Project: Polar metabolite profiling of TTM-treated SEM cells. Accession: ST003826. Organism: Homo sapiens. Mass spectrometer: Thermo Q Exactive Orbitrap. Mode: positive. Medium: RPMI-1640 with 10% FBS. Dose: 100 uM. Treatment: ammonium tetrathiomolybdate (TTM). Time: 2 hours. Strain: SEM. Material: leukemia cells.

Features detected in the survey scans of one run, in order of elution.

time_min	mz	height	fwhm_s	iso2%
2.19	816.704	2.1e5	38	-
2.19	401.239	1.9e5	21	-
2.19	732.585	1.7e5	21	-
2.19	532.013	1.7e5	19	-
2.19	272.186	1.7e5	76	-
2.19	812.545	1.6e5	9	-
2.19	170.154	1.6e5	17	-
2.19	308.280	1.6e5	59	-
2.19	266.223	1.5e5	12	-
2.19	166.123	1.5e5	31	-
2.19	247.167	1.5e5	36	-
2.19	754.538	1.4e5	6	-
2.19	764.602	1.4e5	12	-
2.19	240.144	1.4e5	38	-
2.19	695.359	1.2e5	7	-
2.19	183.102	1.2e5	31	-
2.19	194.085	1.1e5	8	-
2.21	283.176	7.5e5	27	-
2.21	211.181	4.0e5	90	-
2.21	357.213	3.2e5	21	-
2.21	135.102	2.9e5	47	-
2.21	427.097	2.8e5	13	-
2.21	373.318	2.6e5	30	-
2.21	503.107	2.5e5	21	-
2.21	345.232	2.3e5	34	-
2.21	310.250	1.9e5	24	-
2.21	328.233	1.9e5	23	-
2.21	313.177	1.5e5	65	-
2.21	782.607	1.5e5	8	-
2.21	225.197	1.4e5	19	-
2.23	374.239	5.6e5	28	-
2.23	445.053	4.7e5	16	-
2.23	154.991	2.3e5	53	-
2.23	117.091	1.3e5	13	-
2.23	136.022	1.2e5	6	-
2.25	222.032	7.6e5	20	-
2.27	284.207	3.2e5	17	-
2.27	776.646	1.9e5	14	-
2.27	446.261	1.8e5	9	-
2.27	347.218	1.7e5	45	-
2.27	313.968	1.3e5	5	-
2.28	256.176	6.8e5	23	-
2.28	302.197	4.9e5	23	-
2.28	168.139	2.8e5	107	-
2.28	224.029	2.3e5	19	-
2.28	116.144	2.1e5	98	-
2.28	205.087	1.4e5	51	-
2.28	596.574	1.3e5	12	-
2.28	706.683	1.2e5	19	-
2.28	365.208	1.1e5	14	-
2.30	345.287	6.8e5	22	-
2.30	174.149	3.0e5	30	-
2.30	313.186	2.9e5	21	-
2.30	91.054	2.2e5	22	-
2.30	180.102	2.1e5	49	-
2.30	330.213	1.9e5	20	-
2.30	365.010	1.7e5	17	-
2.30	422.218	1.7e5	41	-
2.30	167.107	1.6e5	39	-
2.30	297.203	1.4e5	14	-
2.30	125.108	1.2e5	46	-
2.32	198.149	2.3e5	72	-
2.34	154.045	2.2e5	97	-
2.34	196.097	1.6e5	59	-
2.34	367.007	1.3e5	15	-
2.36	202.054	3.8e5	23	-
2.36	468.976	2.3e5	35	-
2.36	446.994	2.1e5	24	-
2.36	174.113	1.4e5	38	-
2.36	214.144	1.1e5	19	-
2.36	658.082	1.1e5	13	-
2.38	501.117	1.1e5	8	-
2.40	183.150	1.5e5	21	-
2.40	476.272	1.5e5	42	-
2.40	331.003	1.3e5	9	-
2.40	181.170	1.2e5	19	-
2.40	123.041	1.2e5	7	-
2.40	212.129	1.1e5	32	-
2.40	496.422	1.0e5	12	-
2.42	212.150	3.4e5	28	-
2.42	133.086	2.2e5	45	-
2.42	207.160	1.3e5	16	-
2.42	252.168	1.1e5	6	-
2.44	240.181	3.9e5	27	-
2.44	124.076	3.4e5	37	-
2.44	568.993	2.7e5	22	-
2.44	177.113	2.3e5	43	-
2.44	208.017	2.2e5	19	-
2.44	332.352	2.0e5	20	-
2.44	152.107	1.7e5	60	-
2.44	146.981	1.7e5	82	-
2.44	474.292	1.7e5	28	-
2.44	169.134	1.6e5	51	-
2.44	490.287	1.5e5	37	-
2.44	437.049	1.2e5	22	-
2.44	322.296	1.2e5	16	-
2.44	119.090	1.1e5	12	-
2.44	332.305	1.1e5	20	-
2.44	564.360	9.9e4	9	-
2.46	182.082	6.4e5	47	-
